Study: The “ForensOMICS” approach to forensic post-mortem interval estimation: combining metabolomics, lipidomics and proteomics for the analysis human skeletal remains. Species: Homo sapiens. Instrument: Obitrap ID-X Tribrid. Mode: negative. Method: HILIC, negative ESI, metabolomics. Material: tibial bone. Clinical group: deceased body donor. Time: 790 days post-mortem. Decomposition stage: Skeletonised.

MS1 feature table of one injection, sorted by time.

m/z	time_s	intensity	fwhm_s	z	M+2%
724.809	428	3.1e4	9	-	-
745.481	428	2.7e4	12	-	-
468.895	428	2.7e4	20	-	-
472.239	428	2.6e4	6	-	-
790.403	428	2.5e4	16	1	-
710.822	428	2.4e4	11	-	-
580.864	428	2.4e4	54	-	-
774.805	428	2.4e4	7	-	-
692.853	428	2.3e4	12	-	-
375.208	428	2.2e4	11	-	-
626.534	429	8.3e4	5	1	-
452.860	429	5.0e4	9	-	-
746.576	429	3.9e4	4	-	-
878.599	429	3.7e4	4	-	-
471.280	429	2.9e4	6	-	-
704.809	429	2.5e4	26	-	-
770.796	429	2.4e4	9	-	-
656.823	430	3.5e4	27	-	-
832.451	430	2.4e4	12	-	-
830.535	430	2.3e4	4	-	-
617.508	430	9.1e4	5	1	-
531.371	430	7.6e4	32	-	-
586.325	430	4.8e4	8	-	-
622.469	430	4.5e4	7	-	-
766.577	430	2.7e4	8	-	-
530.865	430	2.5e4	17	-	-
844.631	430	2.3e4	7	-	-
590.490	431	1.0e5	5	1	21
700.484	431	3.3e4	7	-	-
724.870	431	3.1e4	17	-	-
600.329	431	2.6e4	9	-	-
444.889	431	3.7e4	25	-	-
584.433	431	3.3e4	6	-	-
714.496	431	2.5e4	3	-	-
586.359	431	2.5e4	21	-	-
519.389	432	6.0e4	16	1	-
637.322	432	4.2e4	6	-	-
658.366	432	2.7e4	35	-	-
770.449	432	2.4e4	5	-	-
772.374	433	1.1e5	9	1	-
659.449	433	5.5e4	6	1	-
730.327	433	5.0e4	12	-	-
599.327	433	4.0e4	17	-	-
495.360	433	3.0e4	15	-	-
369.084	433	3.0e4	12	-	-
515.895	433	2.7e4	12	-	-
731.329	433	4.3e4	5	-	-
878.553	433	2.6e4	14	-	-
491.249	433	2.6e4	30	-	-
685.340	434	3.2e4	7	-	-
469.911	434	2.8e4	55	-	-
535.399	434	4.4e4	4	1	-
723.479	434	3.2e4	6	-	-
525.370	435	1.1e5	6	1	29
696.460	435	4.8e4	5	-	-
649.371	436	7.5e4	35	-	-
495.476	436	3.5e4	6	1	-
581.472	436	3.1e4	5	-	-
1081.958	436	2.8e4	3	-	-
698.461	436	2.7e4	8	-	-
607.500	436	1.1e5	4	1	-
602.413	436	4.9e4	4	1	89
609.457	436	4.7e4	12	-	-
690.505	436	3.2e4	7	-	-
603.385	436	3.0e4	5	-	-
552.388	437	5.8e4	6	1	-
522.486	437	3.4e4	3	-	-
662.501	437	3.3e4	5	-	-
561.346	437	2.8e4	13	-	-
710.627	437	2.8e4	9	-	-
727.532	437	3.7e4	5	-	-
862.606	437	2.9e4	3	-	-
734.477	438	2.7e4	5	-	-
638.517	438	2.5e4	4	-	-
552.497	438	1.2e5	6	1	-
361.124	438	2.6e4	16	-	-
634.422	438	2.6e4	5	-	-
467.303	438	2.5e4	32	-	-
790.558	439	3.9e4	6	1	-
763.457	439	3.3e4	28	-	-
700.444	439	2.3e4	52	-	-
637.514	439	5.1e4	6	-	-
868.576	439	2.7e4	3	-	-
446.261	439	2.5e4	16	-	-
648.482	440	1.1e5	6	1	16
940.645	440	6.8e4	6	1	-
591.477	440	6.2e4	5	-	-
638.454	440	2.5e4	7	-	-
1166.795	441	2.6e4	7	1	-
934.644	442	1.0e5	6	1	-
605.334	442	5.7e4	16	-	-
1002.631	442	3.2e4	6	-	-
1069.548	442	2.4e4	5	-	-
646.794	442	2.3e4	6	-	-
855.557	443	7.7e4	5	1	53
611.498	443	5.9e4	6	-	-
563.429	443	4.4e4	5	-	-
1165.793	443	3.8e4	6	-	-
438.872	443	3.0e4	32	-	-
595.489	443	2.7e4	2	-	-
